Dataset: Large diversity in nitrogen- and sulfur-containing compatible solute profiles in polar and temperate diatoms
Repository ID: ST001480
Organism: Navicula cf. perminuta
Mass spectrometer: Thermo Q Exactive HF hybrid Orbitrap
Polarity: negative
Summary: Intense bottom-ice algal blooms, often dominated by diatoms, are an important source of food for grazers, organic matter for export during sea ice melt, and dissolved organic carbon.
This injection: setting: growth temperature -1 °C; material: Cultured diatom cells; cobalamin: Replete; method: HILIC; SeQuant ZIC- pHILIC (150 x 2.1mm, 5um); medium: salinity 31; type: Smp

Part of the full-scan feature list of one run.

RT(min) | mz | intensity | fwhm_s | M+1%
1.63 | 145.051 | 3.5e5 | 8 | -
1.63 | 82.029 | 3.5e5 | 27 | -
1.63 | 123.055 | 3.3e5 | 9 | -
1.63 | 150.067 | 2.9e5 | 6 | -
1.63 | 65.997 | 2.2e5 | 9 | -
1.63 | 171.067 | 1.9e5 | 8 | -
1.63 | 95.024 | 1.7e5 | 23 | -
1.63 | 118.040 | 1.6e5 | 16 | -
1.64 | 110.035 | 2.1e5 | 13 | -
1.66 | 60.967 | 2.9e5 | 13 | -
1.66 | 72.992 | 1.4e5 | 12 | -
1.67 | 61.004 | 2.6e5 | 6 | -
1.67 | 148.952 | 1.0e5 | 7 | -
1.67 | 167.057 | 9.7e4 | 8 | -
1.69 | 192.911 | 1.3e5 | 8 | -
1.70 | 184.984 | 1.3e5 | 6 | -
1.74 | 82.040 | 4.4e5 | 6 | -
1.74 | 311.169 | 3.1e5 | 118 | -
1.75 | 61.002 | 5.6e5 | 6 | -
1.78 | 241.145 | 1.4e5 | 4 | -
1.80 | 224.057 | 1.1e5 | 5 | -
1.81 | 118.040 | 6.0e5 | 7 | -
1.81 | 145.051 | 5.1e5 | 17 | -
1.81 | 121.051 | 5.0e5 | 7 | -
1.81 | 148.051 | 4.8e5 | 6 | -
1.81 | 171.067 | 4.8e5 | 6 | -
1.81 | 131.035 | 4.7e5 | 6 | -
1.81 | 134.035 | 4.1e5 | 9 | -
1.81 | 157.051 | 4.1e5 | 3 | -
1.81 | 133.051 | 3.8e5 | 4 | -
1.81 | 163.062 | 3.7e5 | 8 | -
1.81 | 123.055 | 3.4e5 | 15 | -
1.81 | 136.051 | 3.2e5 | 9 | -
1.81 | 61.027 | 3.1e5 | 26 | -
1.81 | 150.067 | 3.1e5 | 13 | -
1.81 | 159.067 | 2.9e5 | 6 | -
1.81 | 186.078 | 2.6e5 | 6 | -
1.81 | 371.078 | 2.6e5 | 6 | -
1.81 | 227.522 | 2.3e5 | 28 | -
1.81 | 162.067 | 1.9e5 | 8 | -
1.81 | 138.066 | 1.6e5 | 14 | -
1.81 | 93.008 | 1.6e5 | 6 | -
1.81 | 80.011 | 1.5e5 | 20 | -
1.81 | 87.008 | 1.3e5 | 9 | -
1.83 | 60.947 | 4.4e5 | 11 | -
1.83 | 86.024 | 4.2e5 | 30 | -
1.83 | 277.145 | 2.6e5 | 14 | -
1.83 | 325.203 | 2.3e5 | 6 | -
1.83 | 235.170 | 2.2e5 | 7 | -
1.83 | 309.171 | 1.8e5 | 5 | -
1.84 | 317.213 | 4.3e5 | 5 | -
1.84 | 223.170 | 3.7e5 | 6 | -
1.84 | 61.036 | 3.1e5 | 10 | -
1.84 | 60.957 | 2.8e5 | 6 | -
1.84 | 226.186 | 1.7e5 | 5 | -
1.86 | 338.240 | 4.7e5 | 9 | -
1.86 | 60.967 | 3.4e5 | 5 | -
1.86 | 61.017 | 3.1e5 | 13 | -
1.86 | 227.526 | 2.3e5 | 5 | -
1.86 | 233.155 | 1.8e5 | 6 | -
1.86 | 115.039 | 1.6e5 | 22 | -
1.86 | 65.997 | 1.5e5 | 5 | -
1.86 | 236.106 | 1.4e5 | 5 | -
1.87 | 396.203 | 2.6e5 | 5 | -
1.87 | 221.155 | 2.3e5 | 7 | -
1.87 | 369.184 | 2.3e5 | 7 | -
1.87 | 197.154 | 1.4e5 | 13 | -
1.89 | 433.133 | 4.1e5 | 6 | -
1.89 | 117.018 | 9.3e4 | 4 | -
1.90 | 185.154 | 5.5e5 | 7 | -
1.90 | 401.088 | 4.4e5 | 6 | -
1.90 | 202.186 | 1.8e5 | 5 | -
1.90 | 155.071 | 1.3e5 | 4 | -
1.90 | 201.149 | 1.3e5 | 5 | -
1.92 | 187.133 | 3.3e5 | 6 | -
1.92 | 60.979 | 2.4e5 | 19 | -
1.92 | 61.009 | 2.0e5 | 30 | -
1.92 | 71.013 | 1.8e5 | 29 | -
1.92 | 350.206 | 1.2e5 | 10 | -
1.93 | 267.197 | 3.3e5 | 6 | -
1.93 | 100.039 | 1.8e5 | 19 | -
1.93 | 305.176 | 1.5e5 | 7 | -
1.93 | 183.004 | 1.5e5 | 9 | -
1.95 | 263.166 | 3.7e5 | 10 | -
1.95 | 253.145 | 1.8e5 | 8 | -
1.95 | 355.250 | 1.8e5 | 9 | -
1.95 | 311.187 | 1.6e5 | 7 | -
1.95 | 88.987 | 1.2e5 | 20 | -
1.96 | 243.197 | 1.2e5 | 7 | -
1.98 | 365.234 | 2.3e5 | 7 | -
1.98 | 206.163 | 9.9e4 | 7 | -
1.99 | 211.134 | 1.4e5 | 8 | -
1.99 | 213.150 | 1.2e5 | 6 | -
2.01 | 499.223 | 3.4e5 | 6 | -
2.01 | 354.234 | 3.0e5 | 11 | -
2.01 | 171.132 | 1.6e5 | 6 | -
2.01 | 283.637 | 1.2e5 | 24 | -
2.01 | 283.630 | 1.0e5 | 9 | -
2.01 | 136.891 | 9.7e4 | 7 | -
2.03 | 215.074 | 4.5e5 | 11 | -
